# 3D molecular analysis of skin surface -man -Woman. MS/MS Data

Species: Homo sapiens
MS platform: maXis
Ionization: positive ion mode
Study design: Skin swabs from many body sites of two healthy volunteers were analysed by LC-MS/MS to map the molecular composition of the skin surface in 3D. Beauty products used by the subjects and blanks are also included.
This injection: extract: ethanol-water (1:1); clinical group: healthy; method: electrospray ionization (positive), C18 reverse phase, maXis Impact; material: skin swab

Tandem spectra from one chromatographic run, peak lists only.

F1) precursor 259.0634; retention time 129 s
118.0809 <29>, 145.0683 <41>, 156.1420 <27>, 161.0919 <38>, 170.0595 <29>, 185.9184 <27>, 188.0656 <74>, 188.9808 <26>, 199.1403 <28>, 202.8078 <30>, 224.1043 <28>, 227.1683 <37>, 229.8607 <30>, 257.2435 <100>

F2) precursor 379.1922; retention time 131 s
181.0127 <8>, 181.0409 <9>, 183.0910 <8>, 195.1253 <9>, 200.1357 <8>, 210.1279 <8>, 231.1449 <9>, 232.0777 <8>, 340.9310 <8>, 349.0033 <8>, 367.1297 <12>, 371.1366 <9>, 377.2302 <8>, 379.1935 <100>

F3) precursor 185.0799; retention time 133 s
109.0544 <27>, 110.0271 <22>, 123.0748 <33>, 124.0562 <25>, 125.0534 <28>, 127.0464 <34>, 139.0394 <33>, 141.9549 <22>, 142.9596 <22>, 154.0454 <24>, 168.0974 <23>, 176.1039 <28>, 183.1020 <22>, 185.0784 <100>

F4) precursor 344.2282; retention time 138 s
153.0492 <27>, 155.0301 <27>, 185.0790 <54>, 186.0786 <25>, 189.0275 <30>, 214.1144 <28>, 215.1015 <28>, 251.1157 <31>, 253.0830 <38>, 275.2053 <31>, 283.2224 <35>, 309.1386 <27>, 325.1812 <28>, 327.1979 <100>

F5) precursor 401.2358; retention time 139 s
132.1115 <38>, 133.0832 <40>, 177.1080 <44>, 239.1582 <40>, 255.0698 <39>, 259.9397 <38>, 268.0684 <55>, 280.0662 <42>, 283.1754 <43>, 337.1860 <46>, 357.2128 <46>, 365.9256 <55>, 370.8605 <38>, 401.2404 <100>

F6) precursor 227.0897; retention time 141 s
93.0658 <46>, 109.0990 <42>, 117.9727 <59>, 123.1159 <47>, 128.9895 <63>, 145.9253 <42>, 153.0318 <51>, 167.1028 <42>, 181.0822 <48>, 184.9238 <42>, 191.1042 <42>, 193.1316 <53>, 207.0095 <46>, 225.1078 <100>

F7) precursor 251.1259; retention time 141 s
93.0466 <83>, 97.0334 <55>, 103.1188 <75>, 147.9758 <53>, 162.0939 <77>, 171.1349 <67>, 187.0625 <64>, 189.8106 <39>, 203.1395 <64>, 204.0481 <67>, 204.0822 <70>, 211.0577 <100>, 229.0678 <91>, 249.1416 <70>

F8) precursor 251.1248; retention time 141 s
121.0402 <17>, 147.9831 <14>, 164.0582 <19>, 165.9908 <13>, 169.1181 <13>, 189.0219 <17>, 210.9623 <17>, 210.9826 <14>, 213.0776 <16>, 215.1305 <15>, 216.1036 <15>, 217.0994 <14>, 229.0679 <15>, 251.1246 <100>

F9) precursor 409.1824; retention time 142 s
120.0853 <19>, 195.1224 <24>, 205.9858 <21>, 224.0983 <18>, 251.0935 <18>, 257.1909 <19>, 259.0581 <24>, 260.1515 <27>, 279.1344 <21>, 302.0245 <19>, 346.1389 <23>, 365.1526 <18>, 407.1687 <23>, 409.1847 <100>

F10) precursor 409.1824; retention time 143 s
136.0751 <21>, 156.0749 <15>, 189.0520 <15>, 201.1194 <35>, 222.1128 <16>, 224.0477 <18>, 235.0978 <22>, 303.0769 <21>, 344.0688 <19>, 368.2213 <21>, 391.1351 <17>, 391.1960 <21>, 406.3460 <18>, 409.1784 <100>

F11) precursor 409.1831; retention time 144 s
131.8418 <19>, 133.9778 <16>, 164.9159 <14>, 222.1455 <14>, 243.1262 <17>, 273.0176 <17>, 276.8916 <14>, 339.2247 <14>, 349.0703 <15>, 365.1041 <15>, 366.6609 <18>, 373.1675 <15>, 379.7081 <17>, 409.1831 <100>

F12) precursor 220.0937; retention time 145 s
97.0629 <22>, 98.9701 <23>, 103.0542 <37>, 118.0356 <25>, 120.0767 <28>, 174.9918 <23>, 176.0670 <28>, 187.0382 <24>, 193.0405 <22>, 195.9407 <27>, 199.0562 <27>, 200.8431 <29>, 218.1006 <21>, 220.0941 <100>

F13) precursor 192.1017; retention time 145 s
110.9308 <29>, 114.9448 <19>, 122.0584 <30>, 128.1007 <20>, 133.9548 <27>, 134.0538 <22>, 149.9677 <36>, 150.0911 <20>, 151.9630 <32>, 155.9607 <22>, 162.0482 <21>, 167.9737 <26>, 178.9597 <23>, 192.1010 <100>

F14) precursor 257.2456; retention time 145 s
98.0575 <44>, 105.0293 <47>, 114.9362 <42>, 123.0785 <43>, 151.0468 <44>, 167.9995 <49>, 179.0848 <44>, 181.1574 <45>, 192.2257 <49>, 222.0862 <58>, 226.1049 <42>, 237.0977 <54>, 239.1404 <100>, 243.1304 <61>

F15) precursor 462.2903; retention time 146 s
101.0570 <9>, 145.0812 <16>, 151.0958 <9>, 171.0961 <11>, 209.1110 <8>, 233.1280 <13>, 321.0748 <9>, 340.9938 <9>, 387.1001 <9>, 409.2284 <8>, 443.8553 <11>, 445.2650 <100>, 446.2682 <30>, 462.2942 <35>

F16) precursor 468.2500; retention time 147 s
119.9590 <17>, 121.0623 <17>, 166.0859 <20>, 167.0671 <17>, 168.8130 <19>, 189.0440 <18>, 227.0876 <21>, 229.9756 <22>, 287.1511 <24>, 321.0890 <22>, 404.4911 <22>, 409.0305 <16>, 444.7781 <22>, 468.2499 <100>

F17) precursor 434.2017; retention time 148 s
194.0871 <60>, 229.0742 <57>, 242.1096 <64>, 243.1325 <55>, 253.1730 <59>, 254.0953 <53>, 267.1083 <53>, 267.1311 <54>, 294.0102 <73>, 305.1385 <61>, 363.3875 <66>, 368.1449 <53>, 425.6572 <57>, 434.2032 <100>

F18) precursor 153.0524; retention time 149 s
93.0333 <34>, 107.0828 <32>, 110.9685 <10>, 125.0527 <64>, 125.0935 <26>, 126.0632 <30>, 127.0622 <18>, 135.0765 <36>, 136.9471 <10>, 153.0520 <100>

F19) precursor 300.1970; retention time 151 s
132.0726 <43>, 155.1812 <33>, 159.0701 <37>, 159.1127 <30>, 181.0876 <30>, 191.1345 <38>, 216.1270 <32>, 239.2382 <46>, 243.1353 <30>, 257.0633 <32>, 282.0947 <31>, 285.1386 <33>, 292.6772 <32>, 300.1945 <100>

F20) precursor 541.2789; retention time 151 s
115.0514 <18>, 153.0516 <19>, 163.0706 <17>, 181.0501 <19>, 223.1015 <18>, 264.1824 <21>, 265.3125 <18>, 279.1045 <20>, 283.1067 <18>, 317.1285 <18>, 343.1061 <36>, 480.4902 <19>, 481.0051 <19>, 541.2793 <100>

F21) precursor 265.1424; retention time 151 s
160.0455 <38>, 169.0949 <37>, 173.0538 <27>, 187.0689 <38>, 197.0677 <49>, 203.0801 <28>, 205.0216 <32>, 227.0724 <33>, 233.1461 <39>, 240.1595 <33>, 247.1395 <32>, 249.1096 <42>, 263.2034 <35>, 265.1403 <100>

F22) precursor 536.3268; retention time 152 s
138.0275 <43>, 181.0499 <39>, 181.0984 <41>, 266.1495 <40>, 338.6714 <37>, 350.1083 <41>, 443.1258 <36>, 455.1324 <42>, 471.1749 <47>, 510.7052 <46>, 515.2801 <40>, 519.2952 <100>, 520.3261 <35>, 526.6261 <39>

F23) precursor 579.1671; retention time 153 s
115.0835 <36>, 224.1491 <36>, 276.0312 <34>, 307.1754 <34>, 317.1003 <32>, 353.1908 <40>, 414.7086 <37>, 464.6877 <33>, 532.2536 <32>, 546.7440 <34>, 563.3326 <100>, 576.3110 <34>, 577.6375 <40>, 579.1704 <40>

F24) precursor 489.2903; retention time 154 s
119.0474 <26>, 123.0409 <21>, 127.0689 <21>, 129.0982 <26>, 145.0756 <34>, 168.0820 <22>, 176.0960 <22>, 197.0844 <23>, 203.0007 <27>, 233.1157 <22>, 295.1679 <24>, 303.0909 <26>, 448.7317 <22>, 489.2929 <100>

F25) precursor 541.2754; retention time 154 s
181.0444 <92>, 283.1637 <41>, 285.1393 <36>, 293.2360 <38>, 330.9085 <37>, 343.0995 <41>, 344.1021 <55>, 461.2024 <36>, 471.0237 <36>, 498.4839 <38>, 499.5019 <36>, 539.1913 <62>, 539.4306 <43>, 541.2834 <100>

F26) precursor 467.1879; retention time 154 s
102.0586 <23>, 191.0658 <21>, 259.0934 <25>, 298.0742 <27>, 313.0838 <21>, 324.8546 <25>, 352.3123 <21>, 354.1829 <20>, 397.4576 <20>, 406.1494 <21>, 406.3179 <21>, 409.6783 <24>, 460.9202 <27>, 467.1896 <100>

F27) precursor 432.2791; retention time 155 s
133.0802 <32>, 139.0323 <30>, 175.0307 <33>, 177.1106 <53>, 209.1425 <28>, 252.1163 <31>, 258.0758 <29>, 283.1720 <29>, 284.1641 <30>, 286.1367 <30>, 387.1114 <31>, 415.2540 <100>, 416.2587 <32>, 432.2766 <72>

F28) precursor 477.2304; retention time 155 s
107.0478 <9>, 119.0408 <9>, 124.0385 <12>, 137.0566 <10>, 173.0171 <10>, 188.8441 <8>, 205.0586 <9>, 228.1803 <11>, 234.1224 <10>, 238.0362 <13>, 244.1045 <10>, 275.1299 <9>, 474.4591 <11>, 477.2314 <100>

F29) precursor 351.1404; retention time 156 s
126.0681 <26>, 167.0876 <35>, 178.0504 <37>, 223.1968 <26>, 249.0074 <31>, 250.0825 <33>, 256.9295 <22>, 286.1302 <24>, 290.2313 <36>, 293.2156 <39>, 316.1479 <36>, 333.3021 <25>, 349.2459 <36>, 351.1416 <100>

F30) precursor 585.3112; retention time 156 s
136.0729 <15>, 163.0682 <13>, 165.0488 <13>, 167.0670 <14>, 181.0490 <20>, 249.1047 <12>, 283.1529 <14>, 415.0897 <14>, 452.7497 <13>, 471.8448 <13>, 498.1509 <13>, 581.4510 <19>, 583.5691 <17>, 585.3120 <100>

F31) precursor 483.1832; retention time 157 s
123.0409 <11>, 127.0464 <10>, 133.0488 <10>, 137.0552 <20>, 215.9019 <10>, 233.0488 <9>, 242.0289 <10>, 283.1554 <10>, 297.1146 <11>, 315.1230 <11>, 369.1342 <9>, 423.7868 <11>, 464.1816 <10>, 483.1832 <100>

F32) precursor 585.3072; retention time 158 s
88.0869 <18>, 95.0539 <15>, 123.0453 <16>, 152.0488 <16>, 164.9848 <18>, 197.8367 <18>, 249.1046 <17>, 250.9423 <15>, 283.1542 <19>, 309.1421 <16>, 321.0139 <16>, 343.1024 <16>, 580.5251 <21>, 585.3089 <100>

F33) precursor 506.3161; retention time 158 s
133.0830 <28>, 180.9725 <10>, 189.1064 <22>, 215.1364 <11>, 233.1387 <14>, 241.0484 <8>, 283.1712 <9>, 295.1726 <11>, 328.2133 <9>, 357.6589 <10>, 430.1520 <10>, 468.7028 <11>, 489.2873 <100>, 490.2917 <26>

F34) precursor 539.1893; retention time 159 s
137.0542 <24>, 164.0709 <24>, 173.1323 <21>, 189.0958 <22>, 193.0874 <22>, 227.1113 <25>, 319.1837 <27>, 347.1404 <22>, 489.4830 <21>, 498.4945 <47>, 526.9775 <22>, 537.2252 <28>, 537.2878 <24>, 539.1887 <100>

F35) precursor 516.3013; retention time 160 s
137.0589 <17>, 159.1229 <16>, 304.2456 <17>, 305.1662 <17>, 308.1283 <18>, 339.1696 <16>, 392.0607 <18>, 411.1419 <18>, 455.2372 <17>, 482.2719 <17>, 499.2732 <100>, 500.9039 <17>, 501.2810 <21>, 516.2992 <26>

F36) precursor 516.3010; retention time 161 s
133.0785 <13>, 188.1065 <14>, 202.0604 <12>, 217.0878 <14>, 239.1429 <17>, 301.1158 <12>, 305.1591 <20>, 339.1637 <12>, 349.1855 <17>, 460.1302 <15>, 499.2734 <100>, 500.2733 <13>, 501.2809 <34>, 516.2945 <22>

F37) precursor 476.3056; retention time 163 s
133.0835 <13>, 266.0781 <11>, 267.1829 <10>, 287.0800 <9>, 299.0645 <10>, 327.2298 <11>, 383.1747 <11>, 405.7645 <9>, 455.0813 <10>, 457.2703 <13>, 459.2773 <100>, 460.2831 <16>, 460.8262 <10>, 476.3017 <51>

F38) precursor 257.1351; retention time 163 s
97.1021 <13>, 111.0796 <15>, 121.0753 <20>, 137.0962 <13>, 153.0885 <16>, 155.1019 <14>, 176.0115 <14>, 181.1252 <16>, 195.0947 <25>, 197.0806 <15>, 205.0700 <20>, 223.0896 <18>, 255.1143 <14>, 257.1339 <100>

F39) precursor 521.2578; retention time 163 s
112.0423 <44>, 154.0405 <40>, 181.0564 <41>, 189.0821 <42>, 243.1137 <44>, 262.1229 <56>, 270.0236 <46>, 297.1439 <42>, 306.0741 <40>, 393.2001 <44>, 501.3091 <49>, 501.7681 <42>, 512.6182 <54>, 521.2546 <100>

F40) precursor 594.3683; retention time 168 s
151.0370 <30>, 175.9666 <18>, 177.1111 <17>, 233.1364 <17>, 239.1583 <20>, 267.1570 <18>, 277.1561 <18>, 309.1876 <17>, 355.0670 <18>, 427.2476 <19>, 577.3371 <86>, 578.3417 <47>, 580.3641 <20>, 594.3707 <100>

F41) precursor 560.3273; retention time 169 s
110.0292 <23>, 110.0668 <27>, 128.8992 <23>, 130.1109 <22>, 132.0979 <23>, 287.1515 <21>, 305.1631 <25>, 349.1892 <21>, 381.0975 <22>, 439.0925 <21>, 487.6974 <21>, 543.3010 <100>, 544.3135 <36>, 551.9960 <24>

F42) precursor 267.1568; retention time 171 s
115.0706 <14>, 126.9500 <11>, 137.9036 <11>, 151.1471 <11>, 157.0661 <10>, 187.1198 <11>, 227.2014 <9>, 235.1315 <9>, 249.1128 <15>, 250.0730 <11>, 265.0630 <9>, 265.1005 <14>, 265.1362 <17>, 267.1546 <100>

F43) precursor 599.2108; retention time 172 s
167.0747 <34>, 233.0762 <38>, 243.1075 <33>, 313.1367 <42>, 339.2026 <35>, 405.1967 <67>, 430.3007 <38>, 451.1335 <38>, 456.1221 <33>, 460.5486 <34>, 566.1777 <32>, 582.7615 <41>, 587.3244 <41>, 599.2117 <100>

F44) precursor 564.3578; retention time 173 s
131.0660 <21>, 133.0855 <19>, 135.0487 <21>, 142.0640 <28>, 171.0621 <20>, 177.1114 <21>, 181.0448 <23>, 222.1424 <21>, 307.1548 <21>, 357.1548 <20>, 382.4116 <20>, 547.3325 <77>, 561.6080 <23>, 564.3593 <100>

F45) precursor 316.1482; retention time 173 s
123.0055 <36>, 151.0321 <47>, 196.9559 <42>, 208.0962 <47>, 219.0037 <39>, 239.0966 <37>, 255.9898 <48>, 265.1667 <39>, 269.0565 <38>, 279.1417 <36>, 281.1755 <36>, 297.1486 <49>, 301.1459 <55>, 316.1481 <100>

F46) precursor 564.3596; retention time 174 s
133.0813 <20>, 219.1152 <15>, 273.0286 <18>, 305.2113 <14>, 310.1891 <14>, 397.2274 <22>, 440.0103 <15>, 483.0630 <19>, 504.2050 <17>, 505.1467 <21>, 517.6271 <14>, 540.4615 <17>, 547.3313 <100>, 564.3574 <97>

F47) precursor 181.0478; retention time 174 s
95.0131 <12>, 97.9668 <15>, 108.0198 <11>, 117.0193 <12>, 119.0821 <14>, 123.0033 <17>, 133.1015 <13>, 138.0251 <12>, 141.9565 <11>, 142.1090 <14>, 144.9007 <14>, 153.0481 <14>, 164.0480 <12>, 181.0462 <100>

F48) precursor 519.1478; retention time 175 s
151.0517 <33>, 170.0562 <27>, 203.0715 <32>, 221.1381 <29>, 237.0884 <26>, 293.1439 <28>, 323.1460 <25>, 340.2038 <26>, 344.0983 <29>, 372.0764 <32>, 487.0997 <30>, 513.2807 <38>, 517.1246 <33>, 519.1454 <100>

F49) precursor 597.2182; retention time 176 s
159.0777 <55>, 179.8606 <56>, 197.0816 <32>, 225.0766 <59>, 249.1084 <100>, 251.0715 <33>, 267.1223 <57>, 281.1296 <52>, 311.1607 <30>, 343.0212 <32>, 435.1624 <59>, 436.1667 <35>, 443.1675 <31>, 547.2418 <30>

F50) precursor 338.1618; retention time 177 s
165.0947 <18>, 178.9144 <20>, 195.1058 <21>, 232.9729 <18>, 255.1303 <19>, 274.1399 <19>, 274.1960 <19>, 289.9668 <22>, 327.1745 <23>, 327.6734 <19>, 328.1737 <20>, 335.6598 <38>, 336.1468 <21>, 338.1624 <100>

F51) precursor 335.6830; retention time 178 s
145.0828 <41>, 202.1028 <42>, 211.1706 <48>, 230.1072 <68>, 251.0747 <40>, 252.1236 <66>, 274.8257 <46>, 298.0811 <40>, 316.6638 <46>, 316.6929 <74>, 327.1678 <100>, 333.1622 <41>, 333.2116 <43>, 334.1708 <39>

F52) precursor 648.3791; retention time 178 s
110.0647 <28>, 207.0640 <33>, 344.1094 <32>, 367.1733 <29>, 406.1535 <29>, 569.6064 <33>, 613.6118 <28>, 631.3576 <81>, 632.3571 <31>, 632.3676 <55>, 633.3489 <35>, 645.3354 <37>, 645.6470 <34>, 648.3771 <100>

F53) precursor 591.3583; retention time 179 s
95.0597 <23>, 180.0261 <21>, 217.0907 <21>, 219.1186 <21>, 267.1517 <25>, 268.0358 <24>, 328.0151 <23>, 353.2041 <22>, 354.2236 <27>, 359.9131 <22>, 469.0993 <22>, 472.1645 <24>, 589.5693 <25>, 591.3571 <100>

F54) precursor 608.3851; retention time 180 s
177.1203 <20>, 249.1234 <20>, 267.1550 <28>, 307.1508 <17>, 314.2010 <24>, 323.1495 <17>, 336.2110 <20>, 383.2215 <19>, 386.2114 <20>, 397.6519 <20>, 568.5429 <17>, 591.3560 <100>, 592.3731 <33>, 608.3845 <59>

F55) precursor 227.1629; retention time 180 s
109.0956 <24>, 121.1038 <27>, 126.0949 <28>, 127.1115 <30>, 131.0819 <24>, 133.9340 <26>, 152.1138 <22>, 168.1464 <26>, 169.1220 <33>, 192.1456 <28>, 193.1261 <24>, 209.1505 <100>, 211.1503 <23>, 225.1465 <24>

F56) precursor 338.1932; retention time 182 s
99.0403 <76>, 155.0967 <85>, 197.1037 <85>, 219.1212 <75>, 221.1349 <76>, 242.1432 <78>, 254.1452 <72>, 257.2577 <78>, 263.1449 <75>, 272.1071 <100>, 275.0630 <74>, 297.0921 <79>, 305.1449 <72>, 327.1574 <75>

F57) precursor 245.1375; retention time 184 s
87.1052 <15>, 95.9776 <13>, 98.9684 <15>, 105.0720 <12>, 107.0806 <11>, 125.0956 <17>, 132.9729 <13>, 142.0923 <12>, 171.0996 <70>, 185.0347 <13>, 202.0897 <17>, 227.1268 <44>, 228.1289 <14>, 245.1379 <100>

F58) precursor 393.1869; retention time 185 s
76.9741 <16>, 129.1003 <17>, 141.0882 <18>, 146.0623 <22>, 149.0272 <17>, 183.1446 <17>, 219.0506 <19>, 220.1004 <16>, 227.0901 <16>, 274.1297 <18>, 373.1938 <17>, 390.2693 <21>, 391.2331 <16>, 393.1863 <100>

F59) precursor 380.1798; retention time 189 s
133.0841 <40>, 171.1018 <39>, 173.1150 <33>, 188.1066 <32>, 229.0713 <34>, 238.1469 <37>, 248.1383 <100>, 263.1472 <38>, 296.1637 <30>, 350.1828 <33>, 365.1991 <30>, 371.2133 <30>, 373.7097 <32>, 380.1760 <42>

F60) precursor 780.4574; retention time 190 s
117.0904 <40>, 127.0779 <42>, 160.0782 <43>, 249.0199 <38>, 256.0816 <37>, 269.1546 <40>, 309.1246 <37>, 331.2307 <40>, 409.2049 <59>, 731.8618 <36>, 763.4302 <77>, 765.8573 <51>, 778.7318 <37>, 780.4615 <100>

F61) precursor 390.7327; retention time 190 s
140.8758 <53>, 167.0310 <60>, 199.0898 <60>, 207.0583 <59>, 212.0565 <52>, 230.1113 <53>, 296.1534 <60>, 330.1017 <55>, 338.8582 <76>, 340.1782 <100>, 371.3130 <57>, 381.2102 <52>, 382.2285 <61>, 382.7153 <58>

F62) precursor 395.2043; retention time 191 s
133.0831 <20>, 161.0616 <26>, 191.0657 <20>, 242.0443 <23>, 319.0842 <20>, 361.1524 <20>, 378.1505 <22>, 379.2426 <24>, 383.0189 <20>, 386.1683 <23>, 386.2074 <22>, 392.7069 <31>, 393.1937 <22>, 395.2016 <100>

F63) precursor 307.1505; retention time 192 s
108.0508 <13>, 128.0601 <10>, 130.1244 <11>, 158.9697 <11>, 163.0376 <11>, 199.0729 <9>, 207.1505 <12>, 209.0762 <11>, 225.1422 <11>, 279.1877 <9>, 289.1439 <23>, 289.1811 <9>, 305.2008 <9>, 307.1506 <100>

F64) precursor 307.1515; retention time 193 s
120.0788 <14>, 123.0585 <15>, 133.0877 <14>, 151.8622 <11>, 185.1160 <11>, 199.9105 <11>, 208.0243 <15>, 215.1071 <11>, 240.8352 <11>, 259.0837 <15>, 260.0937 <13>, 287.1945 <11>, 289.1472 <22>, 307.1479 <100>

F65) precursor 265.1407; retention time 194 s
99.0412 <11>, 105.0700 <15>, 139.1120 <12>, 157.0359 <12>, 157.0983 <13>, 173.0589 <12>, 183.0262 <13>, 209.1106 <13>, 224.0505 <13>, 229.1387 <21>, 249.1458 <16>, 263.1273 <33>, 263.2063 <18>, 265.1392 <100>

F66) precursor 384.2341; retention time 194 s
133.0814 <62>, 134.0905 <61>, 146.0863 <69>, 177.1117 <83>, 199.1256 <78>, 221.1397 <60>, 243.1476 <68>, 265.0595 <57>, 281.2295 <65>, 363.2238 <59>, 368.2091 <71>, 373.7208 <71>, 382.2260 <64>, 384.2304 <100>

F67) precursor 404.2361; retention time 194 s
133.0831 <43>, 188.1022 <25>, 191.0683 <29>, 254.1424 <28>, 275.1290 <27>, 311.3395 <25>, 359.1053 <26>, 361.1786 <25>, 384.2288 <32>, 394.2501 <29>, 395.2263 <100>, 395.7288 <50>, 396.2197 <48>, 399.2127 <25>

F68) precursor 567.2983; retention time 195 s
271.0544 <29>, 335.0915 <25>, 348.1780 <29>, 353.0108 <26>, 426.2191 <27>, 473.1331 <25>, 477.2412 <27>, 543.1013 <32>, 545.8131 <25>, 547.3251 <25>, 556.8183 <32>, 557.3113 <28>, 564.7988 <30>, 567.2975 <100>

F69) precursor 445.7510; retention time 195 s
158.9896 <26>, 230.1230 <25>, 282.1278 <30>, 362.1927 <27>, 426.7120 <28>, 426.7614 <30>, 434.7559 <48>, 435.2623 <36>, 437.2324 <100>, 437.7323 <39>, 438.2409 <36>, 443.2619 <26>, 443.7998 <27>, 445.7484 <89>

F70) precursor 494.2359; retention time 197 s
107.0460 <63>, 119.0472 <59>, 133.0578 <60>, 169.0429 <59>, 185.0835 <70>, 221.1231 <60>, 269.0922 <64>, 298.1506 <100>, 313.0871 <64>, 315.1659 <93>, 381.1009 <62>, 387.9729 <66>, 410.1131 <60>, 419.1086 <63>

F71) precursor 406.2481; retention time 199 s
135.0441 <100>, 163.0351 <82>, 181.0529 <98>, 200.9981 <82>, 223.1015 <82>, 243.1447 <82>, 248.0566 <82>, 274.1663 <93>, 297.1644 <84>, 355.1118 <89>, 365.0696 <88>, 385.1327 <86>, 389.1147 <89>, 389.2090 <98>

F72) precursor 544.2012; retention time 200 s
155.0351 <29>, 181.0477 <100>, 185.0819 <35>, 199.0594 <29>, 248.1571 <29>, 319.1093 <30>, 343.0987 <29>, 408.9901 <29>, 448.2556 <30>, 481.3634 <30>, 498.5018 <48>, 513.6914 <30>, 525.3027 <29>, 539.0749 <35>

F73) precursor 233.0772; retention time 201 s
81.9246 <8>, 100.9878 <8>, 120.9374 <6>, 147.1564 <7>, 173.0224 <8>, 192.0243 <8>, 193.1096 <7>, 193.9734 <8>, 195.1225 <6>, 202.1225 <7>, 211.1281 <15>, 231.0814 <7>, 231.2115 <7>, 233.0758 <100>

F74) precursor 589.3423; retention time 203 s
137.0590 <27>, 177.1055 <25>, 186.0868 <29>, 275.0932 <29>, 283.1756 <25>, 313.0908 <24>, 327.1292 <30>, 357.0761 <26>, 376.2068 <28>, 551.1270 <24>, 578.3266 <26>, 580.8322 <31>, 586.8239 <50>, 589.3367 <100>

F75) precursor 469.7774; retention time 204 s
151.0738 <50>, 222.1189 <50>, 243.1573 <50>, 255.1432 <54>, 260.1517 <59>, 277.1202 <54>, 282.1317 <51>, 287.1814 <59>, 423.1768 <50>, 425.7269 <53>, 430.9865 <52>, 462.2691 <61>, 467.2636 <100>, 468.2389 <51>

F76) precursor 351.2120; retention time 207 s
138.8517 <11>, 147.0381 <10>, 170.0251 <13>, 184.1129 <12>, 261.9295 <10>, 277.1067 <18>, 293.1398 <12>, 298.1567 <13>, 313.2106 <12>, 333.2038 <12>, 349.1181 <15>, 349.1729 <18>, 349.2002 <12>, 351.2100 <100>

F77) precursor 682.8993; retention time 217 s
273.0734 <52>, 335.1428 <56>, 353.2168 <57>, 360.0603 <56>, 383.1971 <60>, 393.2001 <100>, 415.1705 <57>, 431.5069 <64>, 542.1608 <61>, 542.7401 <56>, 622.6411 <55>, 667.0386 <58>, 672.9106 <54>, 681.3409 <62>

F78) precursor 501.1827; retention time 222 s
130.0790 <11>, 131.0751 <10>, 133.0303 <11>, 133.0809 <12>, 185.0755 <12>, 213.0515 <15>, 303.0734 <11>, 329.1693 <12>, 418.1276 <12>, 441.1499 <100>, 442.1492 <32>, 444.1651 <12>, 459.2895 <12>, 499.2672 <11>

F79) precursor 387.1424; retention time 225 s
87.0124 <32>, 137.0611 <32>, 167.0745 <59>, 179.0766 <29>, 215.0603 <35>, 265.0790 <52>, 309.1109 <29>, 319.0964 <100>, 337.1091 <42>, 351.1341 <30>, 357.1280 <54>, 364.2865 <35>, 369.1318 <63>, 385.2463 <32>

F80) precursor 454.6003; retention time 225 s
124.0738 <79>, 166.0881 <80>, 177.1167 <85>, 181.0516 <79>, 199.1199 <85>, 221.1409 <89>, 221.1646 <80>, 265.1697 <79>, 273.1554 <100>, 291.1602 <80>, 294.8463 <84>, 309.1908 <87>, 319.1196 <82>, 320.6857 <84>

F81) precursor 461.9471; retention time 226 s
133.0793 <36>, 155.0976 <26>, 177.1077 <100>, 178.1166 <23>, 190.1205 <23>, 199.1212 <42>, 207.1183 <23>, 210.1076 <27>, 221.1348 <63>, 243.1496 <31>, 283.1685 <25>, 331.2046 <27>, 369.2104 <24>, 460.2918 <30>

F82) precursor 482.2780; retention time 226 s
133.0816 <34>, 199.1211 <100>, 210.1104 <40>, 221.1356 <37>, 243.1508 <44>, 272.8201 <39>, 309.1838 <40>, 324.0837 <34>, 340.1008 <34>, 380.8874 <36>, 441.2715 <41>, 461.9373 <40>, 476.9447 <41>, 479.2563 <39>

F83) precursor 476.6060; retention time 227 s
117.8539 <57>, 133.0856 <47>, 144.0753 <52>, 186.0839 <47>, 199.1242 <75>, 221.1389 <100>, 243.1500 <73>, 265.1579 <84>, 276.1566 <52>, 279.8396 <49>, 286.1769 <60>, 287.1743 <51>, 298.1634 <51>, 397.2470 <55>

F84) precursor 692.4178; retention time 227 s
177.1062 <38>, 269.2098 <37>, 287.1608 <37>, 326.0858 <38>, 399.2088 <36>, 408.2052 <34>, 411.1496 <35>, 512.3026 <35>, 532.3312 <41>, 549.1798 <34>, 640.3481 <43>, 689.2765 <49>, 689.9166 <51>, 692.4139 <100>

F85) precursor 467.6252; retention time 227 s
139.0466 <63>, 146.0888 <61>, 199.1205 <79>, 221.1400 <63>, 287.1608 <73>, 296.1771 <63>, 299.0540 <65>, 302.1766 <77>, 327.2116 <70>, 409.1385 <67>, 425.1394 <72>, 434.1439 <88>, 465.2450 <85>, 465.2923 <100>

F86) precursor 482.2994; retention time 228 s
107.8978 <55>, 133.0850 <43>, 146.0948 <42>, 155.0994 <45>, 199.1263 <55>, 221.1364 <100>, 243.1507 <46>, 265.1699 <42>, 276.1601 <43>, 300.1841 <46>, 301.8517 <55>, 437.2470 <67>, 441.1466 <52>, 482.3015 <50>

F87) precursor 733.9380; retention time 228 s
144.0753 <45>, 215.0576 <47>, 268.1694 <52>, 409.1508 <40>, 429.1497 <47>, 509.1951 <46>, 643.2120 <42>, 677.2279 <55>, 729.9570 <40>, 730.3495 <42>, 731.4609 <69>, 731.8992 <45>, 731.9650 <48>, 733.9344 <100>

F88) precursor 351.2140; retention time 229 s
105.0660 <7>, 163.1113 <6>, 200.1075 <7>, 200.8740 <6>, 213.1108 <8>, 295.1747 <7>, 296.0574 <8>, 317.2314 <6>, 319.1198 <7>, 340.1964 <6>, 348.8656 <7>, 349.1577 <7>, 349.2038 <32>, 351.2146 <100>

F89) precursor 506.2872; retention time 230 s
133.0816 <68>, 144.0755 <27>, 177.1087 <68>, 188.0979 <32>, 199.1216 <100>, 221.1352 <41>, 222.1367 <26>, 234.1439 <30>, 243.1539 <72>, 250.8163 <26>, 265.1605 <46>, 276.1603 <49>, 447.2323 <28>, 489.2765 <31>

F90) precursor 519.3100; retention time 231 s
89.0571 <23>, 90.9944 <30>, 102.0727 <32>, 155.0944 <27>, 177.1107 <100>, 199.1201 <66>, 210.1163 <23>, 221.1382 <25>, 243.1507 <88>, 308.1770 <34>, 397.2194 <23>, 485.2918 <36>, 513.9707 <48>, 517.6504 <25>

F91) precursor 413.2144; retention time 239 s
107.0438 <14>, 127.0712 <14>, 173.0906 <16>, 209.1513 <15>, 211.0725 <11>, 238.9738 <12>, 263.1294 <14>, 278.0520 <12>, 321.1533 <16>, 327.3130 <14>, 375.2542 <37>, 379.2083 <13>, 411.1918 <19>, 413.2157 <100>
